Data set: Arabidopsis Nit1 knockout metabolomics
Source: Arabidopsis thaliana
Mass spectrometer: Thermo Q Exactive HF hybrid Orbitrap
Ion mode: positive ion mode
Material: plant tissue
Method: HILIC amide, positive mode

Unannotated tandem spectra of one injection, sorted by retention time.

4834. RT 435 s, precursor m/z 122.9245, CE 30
'80.0492' '1.00'
'96.0446' '0.50'

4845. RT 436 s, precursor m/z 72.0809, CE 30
'72.0808' '1.00'
'55.0546' '0.01'

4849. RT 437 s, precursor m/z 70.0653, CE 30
'70.0652' '1.00'
'68.0496' '0.02'

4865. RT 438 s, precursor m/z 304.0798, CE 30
'304.0796' '1.00'
'76.0211' '0.01'
'76.0168' '0.01'
'141.0120' '0.01'

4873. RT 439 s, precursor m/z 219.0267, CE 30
'219.0264' '1.00'
'215.4512' '0.55'
'63.1105' '0.09'
'141.0005' '0.09'
'106.7996' '0.09'
'84.7622' '0.08'
'190.4699' '0.08'
'63.6404' '0.08'
'65.6305' '0.08'
'68.0806' '0.07'

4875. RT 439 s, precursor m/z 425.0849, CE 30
'425.0849' '1.00'
'425.1443' '0.05'
'425.2230' '0.01'
'424.9504' '0.01'

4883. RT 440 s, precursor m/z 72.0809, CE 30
'72.0809' '1.00'
'55.0546' '0.02'

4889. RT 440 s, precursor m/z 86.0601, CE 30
'86.0601' '1.00'
'69.0336' '0.05'

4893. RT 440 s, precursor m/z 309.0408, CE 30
'309.0408' '1.00'
'217.1842' '0.03'
'217.1631' '0.01'

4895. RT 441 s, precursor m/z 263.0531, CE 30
'263.0532' '1.00'
'130.0499' '0.02'
'209.1288' '0.01'
'242.0395' '0.01'
'50.0144' '0.01'

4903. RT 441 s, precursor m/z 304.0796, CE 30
'304.0796' '1.00'
'188.9351' '0.02'
'98.0614' '0.01'
'267.7203' '0.01'
'101.8726' '0.01'

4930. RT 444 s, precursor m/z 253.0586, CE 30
'253.0586' '1.00'
'152.1556' '0.01'
'61.9917' '0.01'
'66.0382' '0.01'

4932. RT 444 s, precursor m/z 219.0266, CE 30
'219.0276' '1.00'
'217.4813' '0.42'
'122.7520' '0.11'
'74.1431' '0.11'
'73.3364' '0.10'
'50.9674' '0.09'
'63.2945' '0.09'
'66.3035' '0.09'

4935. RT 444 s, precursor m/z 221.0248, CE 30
'221.0253' '1.00'
'175.0864' '0.34'
'158.0606' '0.29'
'183.9408' '0.22'

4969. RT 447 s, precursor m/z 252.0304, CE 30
'252.0303' '1.00'
'215.0928' '0.02'
'63.0049' '0.01'
'63.0086' '0.01'

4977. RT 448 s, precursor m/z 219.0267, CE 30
'219.0266' '1.00'
'217.3198' '0.65'
'217.2971' '0.17'
'106.3672' '0.17'
'149.0262' '0.16'
'110.2207' '0.16'
'79.8619' '0.14'
'75.7125' '0.14'

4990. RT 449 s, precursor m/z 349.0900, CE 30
'349.0897' '1.00'

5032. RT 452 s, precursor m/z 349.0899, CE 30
'349.0894' '1.00'
'217.8643' '0.01'

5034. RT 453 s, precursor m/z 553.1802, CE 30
'391.1266' '1.00'
'553.1791' '1.00'

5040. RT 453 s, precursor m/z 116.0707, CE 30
'70.0653' '1.00'
'116.0707' '0.26'

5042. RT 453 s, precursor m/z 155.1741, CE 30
'155.1740' '1.00'
'87.0441' '0.38'

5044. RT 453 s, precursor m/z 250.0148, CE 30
'250.0147' '1.00'
'146.9513' '0.22'
'232.1179' '0.03'
'186.1126' '0.01'

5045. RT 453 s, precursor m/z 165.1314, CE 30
'165.1313' '1.00'
'103.0390' '0.15'
'105.1102' '0.04'
'85.0284' '0.02'
'123.0439' '0.01'

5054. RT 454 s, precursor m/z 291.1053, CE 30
'291.1051' '1.00'
'213.3157' '0.02'

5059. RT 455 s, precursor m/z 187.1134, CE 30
'125.0211' '1.00'
'187.1133' '0.37'

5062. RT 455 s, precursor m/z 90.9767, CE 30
'69.2876' '1.00'
'88.4651' '0.94'
'62.9819' '0.93'
'69.9797' '0.90'
'80.6518' '0.90'
'70.0654' '0.88'
'86.6190' '0.87'

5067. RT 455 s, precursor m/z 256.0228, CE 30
'152.9594' '1.00'
'256.0227' '0.09'

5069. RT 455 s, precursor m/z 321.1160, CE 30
'321.1156' '1.00'
'158.0608' '0.01'

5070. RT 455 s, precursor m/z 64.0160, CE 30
'50.2091' '1.00'
'57.8792' '0.81'
'59.3551' '0.70'
'51.1405' '0.69'
'56.4544' '0.69'
'52.0357' '0.69'
'58.8404' '0.65'
'54.3509' '0.62'
'50.5167' '0.62'
'60.2259' '0.60'

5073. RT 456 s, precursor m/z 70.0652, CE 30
'70.0652' '1.00'
'68.0497' '0.02'

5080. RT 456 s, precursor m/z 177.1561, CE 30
'109.0261' '1.00'
'177.1562' '0.06'
'119.0082' '0.05'

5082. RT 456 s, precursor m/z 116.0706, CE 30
'70.0653' '1.00'
'116.0707' '0.25'

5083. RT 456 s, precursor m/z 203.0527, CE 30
'203.0527' '1.00'
'140.0708' '0.01'

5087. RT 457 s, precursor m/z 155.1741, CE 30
'155.1740' '1.00'
'87.0441' '0.34'

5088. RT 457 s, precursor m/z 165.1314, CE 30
'165.1314' '1.00'
'103.0390' '0.15'
'105.1102' '0.04'
'85.0285' '0.03'

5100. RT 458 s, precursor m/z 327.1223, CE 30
'116.0707' '1.00'
'212.0589' '0.41'
'70.0653' '0.15'
'327.1218' '0.03'

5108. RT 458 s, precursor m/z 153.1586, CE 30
'153.1584' '1.00'
'85.0285' '0.08'

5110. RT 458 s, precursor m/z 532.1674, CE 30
'321.1156' '1.00'
'234.0408' '0.31'
'130.9774' '0.08'

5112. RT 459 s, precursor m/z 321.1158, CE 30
'321.1156' '1.00'
'321.2049' '0.01'
'321.1867' '0.01'
'321.0269' '0.01'

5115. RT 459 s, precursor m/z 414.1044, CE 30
'234.0408' '1.00'
'130.9774' '0.21'
'116.0707' '0.04'
'126.0526' '0.03'

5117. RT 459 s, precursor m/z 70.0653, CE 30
'70.0653' '1.00'
'68.0497' '0.02'

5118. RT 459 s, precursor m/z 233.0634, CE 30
'233.0634' '1.00'
'86.0963' '0.01'

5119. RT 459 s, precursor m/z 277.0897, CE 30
'277.0895' '1.00'
'277.1455' '0.01'

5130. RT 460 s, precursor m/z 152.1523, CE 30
'152.1522' '1.00'
'65.1093' '0.18'
'67.1233' '0.15'
'66.1155' '0.04'

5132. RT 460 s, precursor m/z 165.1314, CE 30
'165.1314' '1.00'
'103.0391' '0.14'
'105.1103' '0.04'
'85.0285' '0.02'

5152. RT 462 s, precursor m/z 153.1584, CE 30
'153.1584' '1.00'
'66.1155' '0.21'
'68.1296' '0.14'

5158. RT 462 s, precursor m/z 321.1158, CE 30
'321.1157' '1.00'
'321.2039' '0.01'

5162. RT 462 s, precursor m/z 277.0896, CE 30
'277.0895' '1.00'
'216.7989' '0.01'

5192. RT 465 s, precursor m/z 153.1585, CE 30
'153.1585' '1.00'
'66.1156' '0.20'
'68.1296' '0.14'

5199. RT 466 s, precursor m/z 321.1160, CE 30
'321.1156' '1.00'
'267.1342' '0.01'

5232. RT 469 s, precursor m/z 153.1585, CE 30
'153.1585' '1.00'
'153.1285' '0.01'
'153.0658' '0.01'
'153.1031' '0.01'

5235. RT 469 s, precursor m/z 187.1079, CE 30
'70.0653' '1.00'
'187.1078' '0.33'
'112.9999' '0.04'

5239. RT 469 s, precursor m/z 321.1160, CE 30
'321.1156' '1.00'
'321.2040' '0.01'
'321.1864' '0.01'
'321.0263' '0.01'

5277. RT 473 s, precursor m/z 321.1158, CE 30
'321.1157' '1.00'
'154.0865' '0.01'

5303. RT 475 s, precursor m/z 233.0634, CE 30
'233.0633' '1.00'
'216.0360' '0.01'

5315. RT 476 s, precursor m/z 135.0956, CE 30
'93.0739' '1.00'
'135.0957' '0.73'
'90.0744' '0.03'

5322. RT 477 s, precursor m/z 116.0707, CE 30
'70.0653' '1.00'
'116.0707' '0.27'

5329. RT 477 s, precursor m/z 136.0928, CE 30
'94.0771' '1.00'
'93.0739' '0.61'
'94.0709' '0.14'

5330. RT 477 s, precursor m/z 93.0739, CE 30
'93.0739' '1.00'
'53.4647' '0.05'
'87.1304' '0.04'
'89.8647' '0.04'

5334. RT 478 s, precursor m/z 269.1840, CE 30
'135.0956' '1.00'
'93.0739' '0.08'
'156.0771' '0.04'

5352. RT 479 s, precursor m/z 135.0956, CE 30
'93.0739' '1.00'
'135.0957' '0.68'
'90.0742' '0.04'

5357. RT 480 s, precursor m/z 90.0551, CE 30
'90.0549' '1.00'
'64.5973' '0.14'

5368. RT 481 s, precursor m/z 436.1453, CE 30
'132.0656' '1.00'
'86.0601' '0.15'

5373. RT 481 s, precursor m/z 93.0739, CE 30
'93.0742' '1.00'
'68.6698' '0.14'

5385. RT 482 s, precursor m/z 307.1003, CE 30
'307.1000' '1.00'
'307.1842' '0.01'
'307.0176' '0.01'
'307.0336' '0.01'

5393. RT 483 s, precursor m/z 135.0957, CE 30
'93.0739' '1.00'
'135.0956' '0.72'

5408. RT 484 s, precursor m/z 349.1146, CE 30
'187.0615' '1.00'
'349.1137' '0.14'

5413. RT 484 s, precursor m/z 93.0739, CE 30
'93.0738' '1.00'
'61.6603' '0.17'
'80.2612' '0.17'
'51.5607' '0.16'
'63.7910' '0.16'

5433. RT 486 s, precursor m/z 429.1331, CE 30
'146.0601' '1.00'

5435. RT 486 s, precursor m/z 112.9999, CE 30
'112.9999' '1.00'
'70.0653' '0.04'
'71.0686' '0.04'
'96.0637' '0.02'
'96.0812' '0.02'

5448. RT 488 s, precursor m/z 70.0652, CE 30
'70.0652' '1.00'
'68.0496' '0.02'

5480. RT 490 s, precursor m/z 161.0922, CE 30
'144.0656' '1.00'
'56.0498' '0.63'
'115.0867' '0.36'
'161.0934' '0.29'
'84.0445' '0.20'
'101.0711' '0.19'
'90.0550' '0.13'
'98.0603' '0.11'
'143.0816' '0.10'
'130.0499' '0.10'

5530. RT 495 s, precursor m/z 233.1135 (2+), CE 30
'72.0809' '1.00'
'155.5861' '0.18'
'110.0714' '0.16'
'251.0915' '0.15'
'156.0767' '0.14'
'104.0707' '0.11'
'233.1164' '0.09'
'310.1648' '0.09'
'216.0856' '0.05'
'55.0546' '0.04'

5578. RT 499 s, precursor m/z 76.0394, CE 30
'76.0394' '1.00'

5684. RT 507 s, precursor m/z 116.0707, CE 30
'70.0653' '1.00'
'116.0708' '0.27'

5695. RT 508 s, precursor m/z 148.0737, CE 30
'131.0536' '1.00'
'85.0478' '0.84'
'84.0447' '0.28'
'102.0744' '0.07'
'130.0505' '0.07'

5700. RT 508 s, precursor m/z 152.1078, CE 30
'135.0813' '1.00'
'88.0696' '0.39'
'89.0759' '0.38'
'134.0751' '0.17'
'152.1079' '0.12'
'87.0634' '0.12'
'106.1024' '0.09'
'107.0864' '0.04'

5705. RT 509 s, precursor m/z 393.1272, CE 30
'147.0765' '1.00'
'130.0500' '0.67'
'84.0445' '0.16'
'101.0710' '0.05'

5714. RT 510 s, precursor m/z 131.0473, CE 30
'85.0478' '1.00'
'84.0445' '0.28'
'86.0319' '0.05'

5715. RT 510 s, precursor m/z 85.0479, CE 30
'85.0477' '1.00'
'57.0532' '0.40'
'56.0498' '0.12'
'54.0059' '0.01'

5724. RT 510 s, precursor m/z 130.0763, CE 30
'84.0445' '1.00'
'85.0286' '0.06'
'102.0553' '0.03'

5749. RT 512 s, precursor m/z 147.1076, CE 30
'84.0445' '1.00'
'130.0500' '0.88'
'101.0710' '0.04'

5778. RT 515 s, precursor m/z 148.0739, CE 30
'131.0536' '1.00'
'85.0478' '0.98'
'84.0444' '0.33'
'81.0930' '0.04'
'101.0168' '0.04'

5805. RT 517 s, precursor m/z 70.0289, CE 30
'70.0289' '1.00'
'53.0026' '0.02'

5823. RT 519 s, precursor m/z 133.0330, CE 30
'74.0238' '1.00'
'87.0555' '0.64'
'116.0343' '0.17'
'88.0394' '0.14'

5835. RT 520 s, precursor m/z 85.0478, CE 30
'85.0477' '1.00'
'57.0532' '0.39'
'56.0498' '0.13'
'57.0338' '0.06'
'54.0059' '0.01'

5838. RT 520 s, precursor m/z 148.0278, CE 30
'84.0446' '1.00'
'102.0550' '0.31'
'130.0499' '0.24'

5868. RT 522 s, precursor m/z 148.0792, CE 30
'84.0445' '1.00'
'102.0552' '0.36'
'130.0500' '0.27'

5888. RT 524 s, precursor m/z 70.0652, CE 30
'70.0653' '1.00'
'68.0497' '0.02'

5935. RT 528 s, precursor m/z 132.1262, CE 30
'73.0842' '1.00'
'72.0809' '0.57'
'60.0559' '0.45'
'115.1065' '0.36'
'61.0591' '0.11'
'61.0531' '0.09'
'98.0794' '0.06'

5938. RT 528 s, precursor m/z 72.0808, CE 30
'72.0809' '1.00'
'55.0546' '0.01'

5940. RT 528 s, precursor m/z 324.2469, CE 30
'131.1292' '1.00'
'72.0809' '0.08'
'114.1028' '0.07'
'60.0560' '0.06'

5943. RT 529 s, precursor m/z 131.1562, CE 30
'72.0809' '1.00'
'60.0559' '0.39'
'114.1027' '0.27'
'97.0762' '0.05'

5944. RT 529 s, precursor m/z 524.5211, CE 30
'131.1296' '1.00'
'218.9896' '0.50'
'74.8865' '0.25'

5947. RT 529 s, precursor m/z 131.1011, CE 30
'72.0809' '1.00'
'60.0559' '0.39'
'114.1026' '0.31'
'97.0761' '0.06'

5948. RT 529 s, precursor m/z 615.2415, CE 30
'131.1292' '1.00'
'72.0809' '0.12'
'60.0559' '0.09'
'114.1026' '0.09'

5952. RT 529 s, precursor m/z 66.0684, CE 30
'55.0546' '1.00'
'60.0559' '0.33'
'55.0294' '0.08'
'53.0389' '0.05'
'56.0497' '0.05'

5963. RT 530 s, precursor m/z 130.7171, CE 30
'72.0809' '1.00'
'60.0559' '0.38'
'114.1026' '0.26'
'97.0762' '0.05'

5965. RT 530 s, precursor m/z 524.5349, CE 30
'131.1297' '1.00'
'282.3417' '0.14'
'103.3266' '0.13'
'236.1520' '0.11'
'109.5687' '0.11'

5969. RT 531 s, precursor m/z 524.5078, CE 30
'131.1291' '1.00'
'219.8876' '0.18'
'146.9768' '0.12'
'76.8762' '0.11'

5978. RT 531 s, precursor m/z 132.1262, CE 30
'73.0841' '1.00'
'72.0808' '0.50'
'60.0559' '0.42'
'115.1063' '0.34'
'61.0591' '0.09'
'61.0528' '0.08'
'98.0794' '0.03'

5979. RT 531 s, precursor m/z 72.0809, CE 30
'72.0809' '1.00'
'55.0546' '0.01'

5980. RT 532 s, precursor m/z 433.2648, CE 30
'131.1292' '1.00'
'72.0809' '0.06'
'114.1027' '0.05'
'60.0559' '0.05'

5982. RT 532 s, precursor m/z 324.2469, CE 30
'131.1292' '1.00'
'72.0809' '0.08'
'114.1027' '0.07'
'60.0559' '0.06'

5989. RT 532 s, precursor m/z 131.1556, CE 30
'72.0809' '1.00'
'60.0559' '0.38'
'114.1028' '0.29'
'97.0761' '0.06'

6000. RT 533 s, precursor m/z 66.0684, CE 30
'55.0545' '1.00'
'60.0559' '0.42'
'59.2531' '0.07'

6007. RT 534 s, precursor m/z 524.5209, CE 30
'219.2502' '1.00'
'109.7430' '0.35'
'212.4565' '0.31'
'153.7261' '0.31'
'58.1705' '0.28'
'191.9400' '0.28'
'80.8552' '0.28'
'108.4349' '0.27'
'99.5149' '0.26'

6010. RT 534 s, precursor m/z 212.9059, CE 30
'70.0652' '1.00'
'125.0710' '0.81'
'195.1123' '0.78'
'196.1453' '0.70'
'88.0759' '0.52'
'143.8826' '0.50'
'177.1012' '0.45'
'72.0810' '0.43'

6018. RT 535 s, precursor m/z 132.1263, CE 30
'73.0842' '1.00'
'72.0809' '0.49'
'60.0559' '0.38'
'115.1065' '0.36'
'98.0794' '0.09'
'61.0590' '0.08'
'61.0528' '0.07'
'114.1025' '0.04'

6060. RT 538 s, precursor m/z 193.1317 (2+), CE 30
'193.1316' '1.00'
'70.0653' '0.16'
'149.5975' '0.16'
'229.1544' '0.16'
'112.0870' '0.07'
'59.0732' '0.05'
'58.0655' '0.05'
'60.0810' '0.05'
'175.1190' '0.04'
'124.0757' '0.04'

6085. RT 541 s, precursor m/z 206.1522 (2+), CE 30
'206.1521' '1.00'
'146.9819' '0.15'
'84.0809' '0.05'
'241.1546' '0.05'
'131.0535' '0.04'
'184.1570' '0.03'
'86.0965' '0.03'
'130.0499' '0.02'
'58.0654' '0.02'
'188.0014' '0.01'

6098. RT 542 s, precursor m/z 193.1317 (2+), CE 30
'193.1317' '1.00'
'70.0653' '0.19'
'149.5974' '0.17'
'229.1543' '0.16'
'112.0870' '0.07'
'59.0733' '0.05'
'60.0811' '0.05'
'58.0654' '0.05'
'175.1190' '0.04'
'124.0758' '0.04'

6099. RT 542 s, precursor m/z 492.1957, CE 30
'184.0735' '1.00'
'86.0965' '0.05'

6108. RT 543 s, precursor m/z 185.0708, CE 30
'87.0998' '1.00'
'125.0000' '0.42'
'126.0034' '0.29'
'61.0844' '0.13'
'60.0811' '0.10'
'86.0966' '0.03'

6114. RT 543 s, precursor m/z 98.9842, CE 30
'98.9843' '1.00'
'71.0607' '0.01'

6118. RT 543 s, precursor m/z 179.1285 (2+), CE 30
'84.0809' '1.00'
'179.1286' '0.64'
'228.1709' '0.62'
'229.1543' '0.47'
'147.6125' '0.43'
'152.0707' '0.22'
'340.2232' '0.21'
'85.0649' '0.21'
'67.0544' '0.17'
'92.0782' '0.10'

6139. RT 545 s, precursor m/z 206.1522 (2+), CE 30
'206.1521' '1.00'
'146.9820' '0.07'
'241.1548' '0.05'
'84.0809' '0.05'
'184.1571' '0.03'
'131.0537' '0.02'
'58.0654' '0.02'
'130.0501' '0.02'
'86.0964' '0.01'
'143.1540' '0.01'

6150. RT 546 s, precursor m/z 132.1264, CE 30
'73.0842' '1.00'
'72.0809' '0.53'
'60.0559' '0.45'
'115.1065' '0.36'
'61.0531' '0.10'
'61.0592' '0.09'
'98.0796' '0.08'
'114.1027' '0.03'
